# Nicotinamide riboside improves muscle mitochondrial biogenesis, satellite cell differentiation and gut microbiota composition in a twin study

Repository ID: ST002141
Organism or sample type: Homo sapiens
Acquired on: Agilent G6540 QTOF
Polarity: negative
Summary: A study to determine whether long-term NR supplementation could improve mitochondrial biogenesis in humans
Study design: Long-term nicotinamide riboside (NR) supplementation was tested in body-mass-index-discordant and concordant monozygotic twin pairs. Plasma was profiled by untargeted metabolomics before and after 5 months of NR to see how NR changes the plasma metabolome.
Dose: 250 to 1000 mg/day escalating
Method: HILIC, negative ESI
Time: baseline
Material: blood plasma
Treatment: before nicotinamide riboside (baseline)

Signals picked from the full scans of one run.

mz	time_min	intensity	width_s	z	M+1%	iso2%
765.168	0.43	1.9e5	2	1	23	3
829.181	0.43	1.6e5	2	1	25	4
637.143	0.43	1.6e5	2	1	22	-
893.193	0.43	1.3e5	2	1	29	5
573.130	0.43	7.1e4	2	1	20	-
679.154	0.43	1.8e4	2	-	-	-
743.167	0.43	1.7e4	2	-	-	-
807.180	0.43	1.5e4	2	-	-	-
871.193	0.43	1.3e4	2	1	30	-
615.141	0.43	1.3e4	2	-	-	-
509.117	0.43	9.6e3	2	-	-	-
935.204	0.43	9.6e3	2	-	-	-
729.185	0.43	7.8e3	2	-	-	-
999.217	0.43	7.7e3	2	-	-	-
793.197	0.43	7.1e3	2	-	-	-
827.163	0.43	6.8e3	2	-	-	-
857.208	0.43	6.7e3	2	-	-	-
891.177	0.43	6.1e3	2	-	-	-
763.151	0.43	5.9e3	2	-	-	-
955.189	0.43	5.7e3	2	-	-	-
505.123	0.43	2.3e3	2	-	-	-
551.127	0.44	8.0e3	2	-	-	-
741.005	0.44	1.4e3	19	-	-	-
291.001	0.44	1.4e3	10	-	-	-
635.001	0.44	1.4e3	46	-	-	-
632.994	0.44	1.4e3	7	-	-	-
587.006	0.44	1.3e3	9	-	-	-
583.255	0.45	2.5e5	2	1	36	8
595.492	0.45	9.1e4	2	1	35	-
557.456	0.45	3.9e4	2	-	-	-
575.466	0.45	3.0e4	2	-	-	-
573.451	0.45	2.9e4	2	1	42	-
1189.494	0.45	4.0e3	2	-	-	-
446.999	0.45	2.0e3	6	-	-	-
396.998	0.45	1.8e3	6	-	-	-
494.996	0.45	1.6e3	23	-	-	-
444.995	0.45	1.5e3	13	-	-	-
576.999	0.45	1.5e3	29	-	-	-
593.005	0.45	1.3e3	4	-	-	-
593.477	0.46	5.1e4	2	1	40	-
591.461	0.46	1.3e4	2	1	42	-
537.413	0.46	6.6e3	2	-	-	-
519.405	0.46	4.5e3	2	-	-	-
567.461	0.46	3.9e3	2	-	-	-
259.000	0.46	2.6e3	7	-	-	-
226.995	0.46	2.2e3	10	-	-	-
322.997	0.46	2.0e3	10	-	-	-
505.003	0.46	1.9e3	12	-	-	-
334.996	0.46	1.9e3	9	-	-	-
430.997	0.46	1.8e3	24	-	-	-
584.997	0.46	1.8e3	14	-	-	-
476.996	0.46	1.8e3	12	-	-	-
508.995	0.46	1.7e3	13	-	-	-
352.993	0.46	1.6e3	13	-	-	-
607.003	0.46	1.6e3	13	-	-	-
588.997	0.46	1.6e3	9	-	-	-
537.001	0.46	1.6e3	35	-	-	-
599.001	0.46	1.5e3	17	-	-	-
755.002	0.46	1.5e3	15	-	-	-
312.996	0.46	1.5e3	8	-	-	-
565.000	0.46	1.5e3	34	-	-	-
280.987	0.46	1.5e3	7	-	-	-
242.989	0.46	1.5e3	9	-	-	-
520.999	0.46	1.4e3	14	-	-	-
298.996	0.46	1.4e3	20	-	-	-
618.997	0.46	1.4e3	12	-	-	-
835.004	0.46	1.4e3	18	-	-	-
360.993	0.46	1.4e3	12	-	-	-
699.003	0.46	1.4e3	27	-	-	-
518.992	0.46	1.3e3	9	-	-	-
286.993	0.46	1.3e3	6	-	-	-
378.998	0.46	1.3e3	24	-	-	-
461.000	0.46	1.3e3	28	-	-	-
313.119	0.47	1.0e4	2	-	-	-
276.993	0.47	3.4e3	9	-	-	-
358.995	0.47	2.6e3	26	-	-	-
244.989	0.47	2.4e3	12	-	-	-
516.997	0.47	2.2e3	10	-	-	-
582.999	0.47	2.1e3	11	-	-	-
384.996	0.47	1.9e3	13	-	-	-
434.999	0.47	1.8e3	12	-	-	-
515.001	0.47	1.8e3	9	-	-	-
526.998	0.47	1.8e3	8	-	-	-
302.992	0.47	1.8e3	10	-	-	-
426.991	0.47	1.7e3	9	-	-	-
366.999	0.47	1.7e3	2	-	-	-
512.995	0.47	1.7e3	6	-	-	-
547.003	0.47	1.7e3	8	-	-	-
496.998	0.47	1.6e3	28	-	-	-
503.000	0.47	1.6e3	12	-	-	-
544.998	0.47	1.6e3	12	-	-	-
284.997	0.47	1.6e3	10	-	-	-
791.001	0.47	1.6e3	17	-	-	-
262.994	0.47	1.5e3	26	-	-	-
130.993	0.47	1.5e3	7	-	-	-
722.999	0.47	1.5e3	18	-	-	-
511.001	0.47	1.5e3	16	-	-	-
625.002	0.47	1.5e3	10	-	-	-
428.997	0.47	1.5e3	4	-	-	-
653.001	0.47	1.5e3	34	-	-	-
354.995	0.47	1.5e3	13	-	-	-
578.998	0.47	1.4e3	34	-	-	-
507.002	0.47	1.3e3	8	-	-	-
557.001	0.47	1.3e3	29	-	-	-
691.003	0.47	1.3e3	29	-	-	-
675.001	0.47	1.3e3	21	-	-	-
293.175	0.48	3.1e3	6	-	-	-
386.993	0.48	2.3e3	10	-	-	-
458.993	0.48	2.1e3	15	-	-	-
368.991	0.48	1.9e3	13	-	-	-
470.998	0.48	1.8e3	18	-	-	-
573.000	0.48	1.8e3	9	-	-	-
462.995	0.48	1.8e3	13	-	-	-
449.000	0.48	1.7e3	14	-	-	-
486.998	0.48	1.7e3	20	-	-	-
613.001	0.48	1.7e3	18	-	-	-
581.002	0.48	1.7e3	22	-	-	-
399.000	0.48	1.7e3	8	-	-	-
314.991	0.48	1.7e3	13	-	-	-
645.002	0.48	1.6e3	33	-	-	-
388.998	0.48	1.6e3	10	-	-	-
402.998	0.48	1.6e3	15	-	-	-
416.996	0.48	1.6e3	14	-	-	-
531.000	0.48	1.6e3	19	-	-	-
230.989	0.48	1.6e3	10	-	-	-
483.002	0.48	1.6e3	8	-	-	-
454.998	0.48	1.6e3	16	-	-	-
396.993	0.48	1.5e3	24	-	-	-
673.000	0.48	1.5e3	21	-	-	-
392.993	0.48	1.5e3	14	-	-	-
620.998	0.48	1.5e3	12	-	-	-
681.005	0.48	1.5e3	34	-	-	-
352.996	0.48	1.5e3	16	-	-	-
570.997	0.48	1.4e3	12	-	-	-
362.996	0.48	1.4e3	18	-	-	-
529.000	0.48	1.4e3	44	-	-	-
683.007	0.48	1.4e3	10	-	-	-
559.000	0.48	1.4e3	20	-	-	-
590.999	0.48	1.4e3	17	-	-	-
661.001	0.48	1.4e3	29	-	-	-
304.994	0.48	1.3e3	12	-	-	-
587.002	0.48	1.3e3	21	-	-	-
659.000	0.48	1.3e3	14	-	-	-
869.008	0.48	1.3e3	12	-	-	-
522.999	0.49	2.0e3	13	-	-	-
340.998	0.49	1.9e3	9	-	-	-
400.995	0.49	1.7e3	51	-	-	-
434.993	0.49	1.7e3	16	-	-	-
373.000	0.49	1.7e3	6	-	-	-
316.993	0.49	1.6e3	14	-	-	-
627.002	0.49	1.6e3	34	-	-	-
480.995	0.49	1.6e3	5	-	-	-
370.996	0.49	1.3e3	13	-	-	-
715.007	0.49	1.3e3	9	-	-	-
611.002	0.49	1.3e3	37	-	-	-
705.001	0.49	1.3e3	22	-	-	-
465.003	0.50	2.5e3	9	-	-	-
118.993	0.50	1.7e3	11	-	-	-
542.998	0.50	1.6e3	28	-	-	-
474.997	0.50	1.5e3	9	-	-	-
296.996	0.50	1.4e3	13	-	-	-
213.023	0.51	2.9e4	2	-	-	-
203.001	0.51	2.4e3	3	-	-	-
438.997	0.51	1.5e3	42	-	-	-
743.005	0.51	1.3e3	41	-	-	-
312.991	0.51	1.3e3	10	-	-	-
426.971	0.52	9.0e3	2	-	-	-
468.997	0.52	2.1e3	21	-	-	-
843.003	0.52	1.3e3	6	-	-	-
614.997	0.53	1.7e3	7	-	-	-
659.012	0.53	1.4e3	4	-	-	-
616.997	0.53	1.3e3	7	-	-	-
187.007	0.54	4.3e4	2	1	9	-
419.059	0.54	3.3e3	2	-	-	-
555.006	0.54	1.4e3	5	-	-	-
546.998	0.54	1.3e3	46	-	-	-
239.093	0.55	2.5e4	2	-	-	-
540.992	0.55	1.7e3	7	-	-	-
428.992	0.55	1.3e3	4	-	-	-
677.000	0.56	1.3e3	43	-	-	-
367.159	0.57	2.7e4	2	1	21	-
735.323	0.57	9.0e3	2	-	-	-
434.220	0.57	7.2e3	2	-	-	-
737.337	0.58	1.0e4	2	-	-	-
406.998	0.58	1.3e3	7	-	-	-
369.174	0.59	1.7e4	2	-	-	-
178.881	0.59	5.2e3	5	-	-	-
180.878	0.59	3.3e3	5	-	-	-
397.206	0.60	5.8e3	2	-	-	-
583.255	0.63	1.4e3	3	-	-	-
336.990	0.63	1.3e3	9	-	-	-
179.058	0.64	5.2e3	2	-	-	-
836.578	0.64	2.7e3	2	-	-	-
487.004	0.64	1.4e3	9	-	-	-
464.996	0.64	1.3e3	7	-	-	-
878.589	0.65	7.9e3	2	1	54	-
440.999	0.65	2.1e3	10	-	-	-
374.992	0.65	2.1e3	37	-	-	-
456.995	0.65	1.6e3	35	-	-	-
585.001	0.65	1.4e3	11	-	-	-
474.992	0.65	1.4e3	9	-	-	-
405.001	0.65	1.3e3	10	-	-	-
380.995	0.65	1.3e3	7	-	-	-
850.561	0.66	3.2e4	2	1	49	-
854.589	0.66	7.6e3	2	1	41	23
308.999	0.66	3.3e3	12	-	-	-
396.994	0.66	1.6e3	29	-	-	-
523.000	0.66	1.5e3	33	-	-	-
583.001	0.66	1.5e3	6	-	-	-
420.999	0.66	1.5e3	24	-	-	-
291.005	0.66	1.3e3	7	-	-	-
392.991	0.66	1.3e3	6	-	-	-
826.560	0.67	2.4e4	2	1	38	-
824.545	0.67	1.4e4	2	1	48	-
373.004	0.67	1.7e3	6	-	-	-
318.989	0.67	1.5e3	26	-	-	-
455.001	0.67	1.5e3	15	-	-	-
365.000	0.67	1.4e3	19	-	-	-
180.990	0.67	1.3e3	10	-	-	-
541.000	0.67	1.3e3	9	-	-	-
410.995	0.67	1.3e3	32	-	-	-
828.574	0.68	1.2e4	3	1	40	-
830.590	0.68	8.0e3	2	1	47	-
306.998	0.68	2.1e3	12	-	-	-
286.994	0.68	1.4e3	6	-	-	-
481.006	0.68	1.3e3	7	-	-	-
428.997	0.68	1.3e3	32	-	-	-
370.998	0.68	1.3e3	55	-	-	-
802.560	0.69	4.0e4	2	1	50	-
804.573	0.69	1.7e4	2	1	35	9
255.088	0.69	3.6e3	2	-	-	-
800.542	0.69	2.9e3	2	-	-	-
776.544	0.69	2.5e3	2	1	37	-
391.000	0.69	2.4e3	12	-	-	-
262.993	0.69	1.9e3	6	-	-	-
350.994	0.69	1.8e3	25	-	-	-
394.990	0.69	1.8e3	21	-	-	-
417.001	0.69	1.4e3	13	-	-	-
382.997	0.69	1.4e3	15	-	-	-
534.999	0.69	1.3e3	23	-	-	-
492.998	0.69	1.3e3	27	-	-	-
408.994	0.70	2.2e3	28	-	-	-
368.993	0.70	1.6e3	24	-	-	-
562.996	0.70	1.5e3	9	-	-	-
314.994	0.70	1.4e3	7	-	-	-
416.996	0.70	1.3e3	7	-	-	-
338.997	0.70	1.3e3	30	-	-	-
288.996	0.70	1.3e3	5	-	-	-
582.996	0.71	1.3e3	4	-	-	-
762.508	0.72	1.6e3	3	-	-	-
500.997	0.72	1.5e3	79	-	-	-
422.999	0.73	1.4e3	9	-	-	-
367.002	0.76	1.3e3	4	-	-	-
103.040	0.77	1.7e4	2	-	-	-
544.997	0.77	1.3e3	8	-	-	-
561.000	0.78	1.5e3	12	-	-	-
117.056	0.79	7.4e3	3	-	-	-
314.990	0.79	1.5e3	11	-	-	-
434.992	0.80	1.3e3	9	-	-	-
594.999	0.82	1.3e3	9	-	-	-
665.005	0.83	1.3e3	10	-	-	-
268.986	0.86	1.6e3	8	-	-	-
400.992	0.89	1.3e3	6	-	-	-
129.056	0.92	2.1e4	3	1	6	-
831.621	0.94	2.6e3	2	1	58	-
226.994	0.94	1.4e3	7	-	-	-
747.564	0.95	5.7e3	7	1	46	-
815.552	0.95	1.5e3	3	1	39	-
745.549	0.96	3.1e3	7	1	43	-
764.554	0.98	5.5e3	4	1	46	-
762.538	0.98	3.4e3	4	1	55	-
736.523	0.98	1.8e3	2	1	68	-
61.989	0.98	1.4e3	6	-	-	-
382.999	1.02	1.6e3	7	-	-	-
342.987	1.02	1.5e3	12	-	-	-
250.994	1.02	1.3e3	8	-	-	-
103.040	1.03	3.3e4	3	1	4	-
129.056	1.03	4.7e3	3	-	-	-
719.533	1.03	2.7e3	4	-	-	-
341.002	1.03	2.6e3	4	-	-	-
194.989	1.03	2.3e3	9	-	-	-
118.993	1.03	2.2e3	4	-	-	-
531.001	1.03	2.1e3	3	-	-	-
376.990	1.03	2.1e3	9	-	-	-
390.998	1.03	2.1e3	18	-	-	-
215.073	1.03	2.1e3	2	-	-	-
294.985	1.03	2.1e3	8	-	-	-
259.000	1.03	2.0e3	4	-	-	-
366.997	1.03	1.9e3	10	-	-	-
416.998	1.03	1.7e3	16	-	-	-
268.990	1.03	1.6e3	18	-	-	-
458.989	1.03	1.6e3	4	-	-	-
296.995	1.03	1.5e3	7	-	-	-
430.997	1.03	1.5e3	13	-	-	-
412.995	1.03	1.4e3	9	-	-	-
446.995	1.03	1.4e3	9	-	-	-
386.993	1.03	1.4e3	20	-	-	-
540.997	1.03	1.4e3	64	-	-	-
304.992	1.03	1.4e3	6	-	-	-
344.986	1.03	1.4e3	25	-	-	-
362.997	1.03	1.4e3	7	-	-	-
477.161	1.03	1.4e3	4	-	-	-
687.007	1.03	1.4e3	15	-	-	-
570.999	1.03	1.4e3	42	-	-	-
452.996	1.03	1.3e3	45	-	-	-
695.002	1.03	1.3e3	26	-	-	-
699.003	1.03	1.3e3	21	-	-	-
178.051	1.04	8.4e4	2	1	9	-
112.986	1.04	6.3e4	4	1	2	-
238.078	1.04	1.6e4	2	-	-	-
68.996	1.04	1.1e4	4	-	-	-
144.992	1.04	4.2e3	4	-	-	-
308.998	1.04	3.1e3	4	-	-	-
162.983	1.04	3.0e3	6	-	-	-
384.994	1.04	1.9e3	22	-	-	-
130.993	1.04	1.8e3	4	-	-	-
334.997	1.04	1.7e3	8	-	-	-
537.000	1.04	1.7e3	13	-	-	-
336.995	1.04	1.6e3	6	-	-	-
515.000	1.04	1.5e3	6	-	-	-
489.002	1.04	1.5e3	6	-	-	-
550.999	1.04	1.5e3	43	-	-	-
434.999	1.04	1.5e3	11	-	-	-
418.993	1.04	1.5e3	18	-	-	-
318.989	1.04	1.5e3	4	-	-	-
563.000	1.04	1.5e3	13	-	-	-
373.002	1.04	1.4e3	6	-	-	-
420.997	1.04	1.4e3	26	-	-	-
332.998	1.04	1.4e3	15	-	-	-
291.003	1.04	1.4e3	2	-	-	-
293.176	1.04	1.4e3	4	-	-	-
456.995	1.04	1.4e3	11	-	-	-
450.999	1.04	1.4e3	10	-	-	-
444.998	1.04	1.4e3	8	-	-	-
474.995	1.04	1.4e3	24	-	-	-
486.994	1.04	1.3e3	7	-	-	-
713.005	1.04	1.3e3	23	1	39	82
660.998	1.04	1.3e3	7	-	-	-
476.997	1.04	1.3e3	20	-	-	-
587.003	1.04	1.3e3	16	-	-	-
346.996	1.04	1.3e3	9	-	-	-
350.991	1.05	1.8e3	15	-	-	-
302.991	1.05	1.7e3	7	-	-	-
454.998	1.05	1.6e3	12	-	-	-
284.998	1.05	1.6e3	5	-	-	-
423.000	1.05	1.6e3	29	-	-	-
498.998	1.05	1.5e3	44	-	-	-
481.001	1.05	1.5e3	7	-	-	-
338.998	1.05	1.4e3	9	-	-	-
605.002	1.05	1.4e3	15	-	-	-
617.000	1.05	1.4e3	35	-	-	-
484.996	1.05	1.4e3	25	-	-	-
583.000	1.05	1.4e3	13	-	-	-
567.000	1.05	1.4e3	33	-	-	-
436.994	1.05	1.3e3	15	-	-	-
180.989	1.05	1.3e3	9	-	-	-
548.998	1.05	1.3e3	9	-	-	-
494.994	1.05	1.3e3	19	-	-	-
306.996	1.05	1.3e3	10	-	-	-
482.997	1.05	1.3e3	53	-	-	-
195.052	1.06	2.0e3	4	-	-	-
268.987	1.06	1.6e3	83	-	-	-
464.997	1.06	1.3e3	9	-	-	-
472.999	1.07	1.7e3	15	-	-	-
115.040	1.10	6.1e3	3	-	-	-
314.990	1.13	1.6e3	13	-	-	-
568.362	1.14	3.5e3	4	1	35	-
566.346	1.16	5.0e3	4	1	31	-
524.335	1.16	1.3e3	3	-	-	-
510.253	1.17	1.5e3	4	-	-	-
350.995	1.17	1.3e3	9	-	-	-
465.003	1.18	1.4e3	4	-	-	-
564.331	1.19	5.8e3	3	1	29	-
340.998	1.20	1.4e3	9	-	-	-
294.988	1.20	1.3e3	10	-	-	-
540.330	1.21	1.3e4	3	1	25	6
530.302	1.21	1.6e3	3	-	-	-
608.317	1.22	2.1e3	4	1	27	-
612.331	1.23	4.6e3	4	1	39	22
391.002	1.24	1.6e3	9	-	-	-
588.331	1.25	5.8e3	4	1	37	-
568.362	1.26	1.8e4	4	1	27	6
590.345	1.26	3.0e3	4	1	31	-
636.349	1.26	1.5e3	4	-	-	-
1091.722	1.26	1.4e3	3	1	46	-
634.332	1.28	1.9e3	4	-	-	-
1089.708	1.28	1.8e3	4	-	-	-
566.346	1.29	2.1e4	4	1	30	-
586.316	1.29	2.4e3	4	1	44	-
1087.692	1.29	1.9e3	4	1	87	-
1085.677	1.30	1.8e3	2	1	59	-
554.345	1.30	1.6e3	4	-	-	-
632.314	1.31	1.3e3	3	-	-	-
564.330	1.32	1.9e4	4	1	30	-
1083.662	1.32	1.5e3	2	1	67	-
1059.659	1.33	3.5e3	3	1	67	-
513.001	1.33	1.3e3	20	-	-	-
244.988	1.34	1.5e3	42	-	-	-
1554.993	1.34	1.3e3	2	-	-	-
540.330	1.35	5.1e4	4	1	25	6
